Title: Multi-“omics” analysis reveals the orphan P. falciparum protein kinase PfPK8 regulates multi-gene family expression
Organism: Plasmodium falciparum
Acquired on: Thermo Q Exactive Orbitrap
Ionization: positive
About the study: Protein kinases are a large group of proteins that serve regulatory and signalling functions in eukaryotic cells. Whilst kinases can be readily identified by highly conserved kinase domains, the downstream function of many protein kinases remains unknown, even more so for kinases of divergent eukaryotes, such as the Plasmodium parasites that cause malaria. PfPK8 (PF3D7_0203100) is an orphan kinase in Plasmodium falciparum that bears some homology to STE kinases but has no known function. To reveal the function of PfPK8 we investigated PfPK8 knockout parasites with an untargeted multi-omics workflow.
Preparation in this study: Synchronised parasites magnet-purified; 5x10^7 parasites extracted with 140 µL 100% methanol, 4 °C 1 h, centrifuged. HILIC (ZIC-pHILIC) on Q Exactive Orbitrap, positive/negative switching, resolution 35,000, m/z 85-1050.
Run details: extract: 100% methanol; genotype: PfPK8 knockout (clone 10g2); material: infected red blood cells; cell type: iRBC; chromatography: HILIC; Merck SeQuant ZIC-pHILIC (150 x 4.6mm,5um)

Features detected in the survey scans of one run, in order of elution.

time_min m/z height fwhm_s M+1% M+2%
7.85 297.156 3.1e5 8 - -
7.85 349.246 3.0e5 3 - -
7.85 419.212 2.8e5 17 - -
7.85 829.714 2.6e5 12 - -
7.85 90.409 2.5e5 5 - -
7.87 305.303 9.8e5 28 - -
7.87 413.790 6.4e5 12 - -
7.87 720.548 5.2e5 63 - -
7.87 801.685 5.0e5 18 - -
7.87 812.672 4.1e5 11 - -
7.87 90.633 4.1e5 14 - -
7.87 841.716 3.8e5 33 - -
7.87 764.605 3.1e5 14 - -
7.87 167.093 3.0e5 5 - -
7.87 265.645 2.9e5 5 - -
7.87 307.213 2.9e5 4 - -
7.87 378.212 2.7e5 42 - -
7.87 733.618 2.6e5 9 - -
7.88 340.224 7.4e5 6 - -
7.88 818.711 2.2e5 15 - -
7.88 312.363 1.8e5 7 - -
7.90 669.437 9.0e5 8 59 -
7.90 179.107 4.5e5 68 - -
7.90 784.583 3.9e5 41 - -
7.90 656.423 2.8e5 7 - -
7.90 876.799 2.7e5 45 - -
7.90 782.569 2.3e5 10 53 -
7.90 300.326 2.1e5 11 - -
7.90 204.087 1.6e5 8 - -
7.90 227.128 1.5e5 13 - -
7.90 704.523 1.3e5 16 - -
7.90 90.521 1.2e5 23 - -
7.92 843.729 3.6e5 21 67 -
7.92 692.522 2.9e5 46 - -
7.92 130.966 2.4e5 5 - -
7.92 872.768 2.1e5 32 - -
7.92 156.175 1.5e5 16 - -
7.92 90.745 1.5e5 11 - -
7.92 714.506 1.4e5 30 - -
7.92 274.165 1.3e5 25 - -
7.93 744.552 8.0e5 52 - -
7.93 299.081 4.5e5 8 - -
7.93 638.572 4.0e5 46 50 -
7.93 318.191 2.2e5 6 - -
7.93 770.566 1.6e5 18 - -
7.93 614.569 1.6e5 5 - -
7.93 814.984 1.5e5 8 - -
7.95 640.587 5.2e5 41 - -
7.95 348.774 1.8e5 7 - -
7.95 603.534 1.2e5 8 - -
7.96 144.982 9.6e5 93 - -
7.96 147.076 6.9e5 12 - -
7.96 146.980 4.6e5 100 - -
7.96 116.071 3.0e5 53 - -
7.96 163.042 2.4e5 9 - -
7.96 314.342 2.2e5 13 - -
7.96 235.173 2.0e5 18 - -
7.96 792.563 1.9e5 47 - -
7.96 785.587 1.8e5 28 - -
7.96 756.553 1.6e5 15 - -
7.96 848.768 1.6e5 27 - -
7.96 610.540 1.5e5 26 - -
7.96 899.788 1.4e5 7 - -
7.96 155.107 1.3e5 10 - -
7.98 790.628 1.1e6 37 - -
7.98 612.555 6.3e5 43 44 -
7.98 101.071 5.7e5 15 - -
7.98 745.556 4.4e5 55 - -
7.98 166.050 4.1e5 46 - -
7.98 716.521 3.3e5 44 - -
7.98 775.604 3.0e5 15 70 -
7.98 874.784 2.8e5 41 - -
7.98 90.409 2.3e5 23 - -
7.98 87.624 2.2e5 13 - -
7.98 636.556 2.0e5 18 57 -
7.98 334.186 1.9e5 13 - -
7.98 799.669 1.8e5 15 - -
7.98 802.689 1.8e5 14 - -
7.98 623.296 1.7e5 9 - -
7.98 213.160 1.6e5 27 - -
7.98 808.584 1.6e5 14 - -
7.98 736.575 1.5e5 12 - -
7.98 668.427 1.4e5 8 - -
7.98 792.637 1.4e5 12 - -
7.98 300.277 1.3e5 7 - -
7.98 87.735 1.2e5 13 - -
7.98 153.091 1.2e5 12 - -
7.98 129.102 1.1e5 7 - -
8.00 169.086 4.2e5 70 - -
8.00 204.123 2.5e5 12 - -
8.00 842.718 2.3e5 36 - -
8.00 340.202 2.1e5 11 - -
8.00 641.590 2.1e5 37 - -
8.00 794.570 1.9e5 7 - -
8.00 634.540 1.8e5 16 - -
8.00 900.799 1.6e5 16 - -
8.00 865.579 1.4e5 33 - -
8.00 877.804 1.4e5 20 - -
8.00 212.952 1.4e5 9 - -
8.00 211.133 1.2e5 12 - -
8.01 310.140 8.4e5 29 - -
8.01 171.102 2.8e5 64 - -
8.01 263.096 2.1e5 12 - -
8.01 453.290 2.0e5 8 - -
8.01 810.598 2.0e5 23 - -
8.01 749.584 1.8e5 27 - -
8.01 850.783 1.6e5 29 - -
8.01 235.913 1.4e5 21 - -
8.01 162.076 1.4e5 14 - -
8.03 219.134 1.3e6 41 - -
8.03 189.114 1.4e5 26 - -
8.03 690.505 1.2e5 9 - -
8.06 269.161 8.1e5 35 15 -
8.06 882.606 5.6e5 69 - -
8.06 605.548 2.9e5 53 - -
8.06 769.556 2.0e5 41 - -
8.06 334.259 1.7e5 16 - -
8.06 404.201 1.6e5 28 - -
8.06 320.207 1.4e5 19 - -
8.06 846.751 1.2e5 8 - -
8.08 132.965 1.6e5 10 - -
8.08 195.065 1.1e5 12 - -
8.09 311.143 1.6e5 20 - -
8.09 113.060 1.5e5 23 - -
8.09 246.170 1.3e5 24 - -
8.11 902.815 1.2e5 13 - -
8.12 123.080 1.7e5 58 - -
8.12 115.075 1.5e5 27 - -
8.12 131.129 1.2e5 24 - -
8.14 134.027 1.3e6 33 - -
8.14 133.072 1.3e5 20 - -
8.14 227.200 1.2e5 12 - -
8.16 232.154 2.9e5 62 - -
8.16 262.118 1.6e5 27 - -
8.16 332.121 1.2e5 23 - -
8.17 766.537 1.5e5 33 - -
8.17 173.081 1.2e5 15 - -
8.17 111.080 1.1e5 20 - -
8.19 791.561 5.5e5 57 - -
8.19 575.246 1.7e5 14 - -
8.19 220.137 1.5e5 20 - -
8.21 152.071 3.5e5 12 - -
8.21 577.518 1.9e5 22 - -
8.21 532.258 1.9e5 19 - -
8.21 90.633 1.8e5 6 - -
8.21 898.784 1.7e5 26 - -
8.21 87.624 1.6e5 11 - -
8.21 419.315 1.5e5 5 - -
8.21 148.043 1.3e5 37 - -
8.22 149.023 9.3e5 104 - -
8.22 788.544 2.3e5 55 - -
8.22 721.555 1.8e5 33 - -
8.22 279.134 1.6e5 18 - -
8.22 875.788 1.4e5 18 - -
8.24 171.113 7.8e5 75 - -
8.24 403.197 7.5e5 34 - -
8.24 667.340 1.6e5 22 - -
8.24 136.022 1.4e5 22 - -
8.24 196.105 1.3e5 29 - -
8.24 356.388 1.2e5 27 - -
8.24 163.075 1.2e5 3 - -
8.25 200.201 3.0e5 70 - -
8.25 340.202 2.6e5 4 - -
8.25 172.169 2.3e5 59 - -
8.25 873.773 1.2e5 10 - -
8.27 90.633 1.4e5 14 - -
8.27 887.560 1.2e5 18 - -
8.29 606.554 1.6e5 29 - -
8.29 336.201 1.3e5 23 - -
8.30 743.540 1.7e5 21 - -
8.30 642.600 1.2e5 9 - -
8.30 880.590 1.2e5 7 - -
8.32 768.552 3.7e5 42 - -
8.32 883.610 3.1e5 54 - -
8.32 87.624 1.3e5 7 - -
8.32 385.190 1.3e5 15 - -
8.33 531.255 4.9e5 29 - -
8.33 362.217 1.5e5 35 - -
8.33 148.097 1.3e5 10 - -
8.33 90.409 1.2e5 5 - -
8.35 218.139 1.3e5 8 - -
8.35 150.027 1.2e5 7 - -
8.35 414.292 1.2e5 23 - -
8.35 138.091 1.2e5 25 - -
8.37 146.081 5.5e5 68 - -
8.37 233.915 1.4e5 17 - -
8.37 97.065 1.3e5 18 - -
8.38 440.250 6.2e5 78 - -
8.38 303.153 5.6e5 36 - -
8.38 340.294 2.8e5 6 - -
8.38 453.276 2.1e5 35 - -
8.38 261.144 1.5e5 27 - -
8.38 717.525 1.4e5 18 - -
8.38 369.248 1.3e5 4 - -
8.38 340.193 1.2e5 16 - -
8.38 234.077 1.2e5 22 - -
8.40 251.069 2.3e5 35 - -
8.40 812.543 2.0e5 48 - -
8.40 318.166 1.5e5 32 - -
8.40 693.525 1.3e5 4 - -
8.45 220.118 4.0e5 30 - -
8.45 246.145 1.8e5 47 - -
8.45 419.203 1.3e5 15 - -
8.46 100.076 7.8e5 58 - -
8.46 239.126 2.8e5 7 - -
8.46 349.264 1.2e5 10 - -
8.48 194.118 1.8e5 21 - -
8.48 87.624 1.3e5 9 - -
8.49 340.315 2.5e5 6 - -
8.49 340.717 1.7e5 28 - -
8.49 90.633 1.4e5 8 - -
8.49 854.574 1.2e5 5 - -
8.53 384.187 6.0e5 67 - -
8.53 457.233 3.7e5 31 - -
8.53 177.091 2.0e5 40 - -
8.53 245.095 1.4e5 12 - -
8.54 219.098 1.8e5 35 - -
8.54 133.086 1.7e5 16 - -
8.54 300.706 1.6e5 19 - -
8.57 212.112 1.7e5 25 - -
8.57 880.589 1.2e5 9 - -
8.59 749.583 1.2e5 7 - -
8.64 99.091 1.2e5 9 - -
8.64 283.070 1.2e5 17 - -
8.65 278.065 1.7e5 17 - -
8.65 451.328 1.3e5 17 - -
8.67 540.249 1.8e5 18 - -
8.69 227.200 1.3e5 6 - -
8.70 158.154 1.7e5 7 - -
8.70 441.253 1.6e5 17 - -
8.70 320.207 1.4e5 8 - -
8.70 307.213 1.2e5 12 - -
8.72 285.334 3.0e5 42 - -
8.72 251.164 2.7e5 4 - -
8.72 290.160 1.7e5 14 - -
8.72 134.081 1.3e5 12 - -
8.73 377.145 3.7e5 15 - -
8.73 387.188 2.5e5 19 - -
8.73 625.285 1.6e5 11 - -
8.73 356.755 1.5e5 8 - -
8.73 998.683 1.4e5 8 - -
8.73 457.338 1.2e5 8 - -
8.75 247.144 3.3e5 13 - -
8.75 484.243 1.6e5 5 - -
8.75 104.107 1.5e5 14 - -
8.76 615.243 1.4e5 9 - -
8.78 298.347 2.2e5 26 - -
8.78 276.144 1.3e5 12 - -
8.79 250.188 3.1e5 60 - -
8.79 114.055 2.4e5 43 - -
8.79 279.059 1.9e5 18 - -
8.79 452.360 1.6e5 8 - -
8.81 224.128 2.3e5 8 - -
8.81 206.139 1.9e5 4 - -
8.81 187.126 1.7e5 4 - -
8.81 132.964 1.4e5 11 - -
8.81 207.124 1.3e5 8 - -
8.83 100.076 7.5e5 8 - -
8.83 223.096 4.0e5 76 - -
8.83 239.005 2.9e5 15 - -
8.83 100.112 2.3e5 18 - -
8.83 194.084 1.9e5 6 - -
8.83 269.194 1.6e5 7 - -
8.83 329.243 1.6e5 20 - -
8.83 349.265 1.6e5 5 - -
8.83 326.280 1.5e5 5 - -
8.84 284.331 1.1e6 59 - -
8.84 655.296 7.1e5 26 40 -
8.84 276.196 1.8e5 4 - -
8.84 304.176 1.6e5 18 - -
8.84 453.239 1.5e5 16 - -
8.86 239.072 7.3e5 9 - -
8.86 956.635 2.8e5 26 - -
8.86 334.259 2.1e5 6 - -
8.86 357.238 1.4e5 13 - -
8.86 982.650 1.2e5 11 - -
8.87 262.091 2.6e5 27 - -
8.87 344.165 2.3e5 27 - -
8.87 302.565 1.9e5 7 - -
8.87 1028.655 1.7e5 8 - -
8.89 239.012 3.2e5 8 - -
8.89 88.075 2.4e5 11 - -
8.89 239.051 2.3e5 10 - -
8.89 313.249 2.2e5 9 - -
8.89 600.405 1.9e5 18 - -
8.89 286.311 1.8e5 22 - -
8.90 132.065 4.9e5 37 - -
8.90 409.211 3.7e5 32 - -
8.92 279.159 3.8e5 77 - -
8.92 157.086 1.7e5 11 - -
8.94 340.303 4.5e5 21 40 -
8.94 104.070 4.0e5 80 - -
8.94 300.203 3.2e5 45 - -
8.94 260.149 2.8e5 8 - -
8.94 244.263 2.2e5 30 - -
8.94 957.638 2.0e5 12 - -
8.94 162.076 1.7e5 7 - -
8.94 260.169 1.7e5 22 - -
8.95 343.160 1.1e6 25 - -
8.95 515.161 1.1e6 60 28 -
8.95 213.099 6.7e5 92 - -
8.95 501.184 3.3e5 22 - -
8.95 225.098 3.0e5 16 - -
8.95 199.216 1.7e5 15 - -
8.97 984.665 3.1e5 17 68 -
8.97 229.155 2.1e5 15 - -
8.98 339.252 3.4e5 16 - -
8.98 119.089 1.6e5 10 - -
8.98 239.173 1.3e5 10 - -
9.00 217.107 3.3e5 75 - -
9.00 517.159 2.5e5 10 - -
9.00 195.122 2.3e5 5 - -
9.00 262.164 2.0e5 11 - -
9.01 500.189 6.1e5 23 - -
9.01 340.215 5.5e5 6 - -
9.01 144.138 4.4e5 92 - -
9.01 265.179 2.3e5 6 - -
9.01 327.206 2.1e5 27 - -
9.01 453.309 1.3e5 12 - -
9.03 259.165 1.2e6 76 - -
9.03 581.259 2.7e5 12 - -
9.03 239.045 1.3e5 9 - -
9.05 477.132 8.1e5 7 - -
9.05 175.108 2.1e5 23 - -
9.06 244.201 2.3e5 22 - -
9.06 740.285 1.3e5 11 - -
9.08 413.206 5.5e5 30 - -
9.08 854.502 3.1e5 10 - -
9.08 192.138 2.3e5 13 - -
9.08 441.253 1.2e5 14 - -
9.08 196.105 1.2e5 7 - -
9.11 477.111 4.3e5 11 - -
9.13 260.149 2.6e5 24 - -
9.13 482.198 2.1e5 12 - -
9.16 853.501 6.9e5 11 - -
9.16 936.411 5.8e5 9 59 -
9.16 88.075 5.2e5 4 - -
9.16 250.118 3.9e5 88 - -
9.16 443.223 3.4e5 6 - -
9.16 463.215 2.9e5 6 - -
9.16 412.304 1.2e5 12 - -
9.17 720.295 4.9e5 14 22 -
9.17 681.322 3.2e5 9 - -
9.17 451.197 2.7e5 13 - -
9.17 204.123 1.2e5 13 - -
9.19 738.287 9.3e5 69 - -
9.19 239.159 4.6e5 6 - -
9.19 268.104 4.6e5 11 - -
9.19 88.075 3.7e5 6 - -
9.19 114.091 1.5e5 9 - -
9.19 113.107 1.4e5 16 - -
9.24 370.200 3.5e5 9 - -
9.24 413.790 3.4e5 9 - -
9.24 190.107 2.8e5 11 - -
9.24 732.552 2.6e5 12 - -
9.24 476.931 1.6e5 13 - -
9.25 340.216 4.1e5 8 - -
9.25 258.182 1.5e5 11 - -
9.27 214.090 6.4e5 15 - -
9.27 179.106 4.7e5 15 - -
9.27 599.400 3.9e5 8 - -
9.27 477.094 3.8e5 9 - -
9.27 299.220 3.7e5 9 - -
9.27 111.044 3.5e5 9 - -
9.27 130.966 2.8e5 9 - -
9.27 242.115 1.2e5 9 - -
9.29 239.151 1.2e6 8 - -
9.29 300.204 4.6e5 9 - -
9.29 298.151 3.8e5 5 - -
9.29 312.265 3.2e5 9 - -
9.29 244.201 2.0e5 15 - -
9.30 299.713 3.8e5 15 - -
9.32 240.135 5.8e5 6 - -
9.32 739.283 5.2e5 19 - -
9.32 177.091 3.0e5 7 - -
9.32 748.580 1.9e5 5 - -
9.32 493.243 1.8e5 11 - -
9.32 735.569 1.5e5 9 - -
9.33 239.008 1.2e6 15 - -
9.33 245.149 3.1e5 12 - -
9.33 656.300 1.4e5 7 - -
9.35 786.599 2.7e5 10 - -
9.35 243.106 1.3e5 8 - -
9.36 414.234 1.2e6 22 - -
9.36 477.317 5.3e5 17 - -
9.36 219.097 5.1e5 4 - -
9.36 198.148 3.6e5 6 - -
9.36 230.140 1.7e5 16 - -
9.36 956.636 1.5e5 8 - -
9.38 652.333 4.5e5 10 - -
9.38 412.796 3.6e5 9 - -
9.41 441.343 1.9e5 10 - -
9.43 477.299 6.8e5 10 - -
9.43 258.182 1.2e5 10 - -
9.44 225.098 5.2e5 4 - -
9.44 526.373 3.5e5 7 - -
9.44 232.154 3.0e5 10 - -
9.46 234.133 1.9e5 6 - -
9.47 161.096 3.7e5 5 - -
9.47 255.145 3.6e5 19 - -
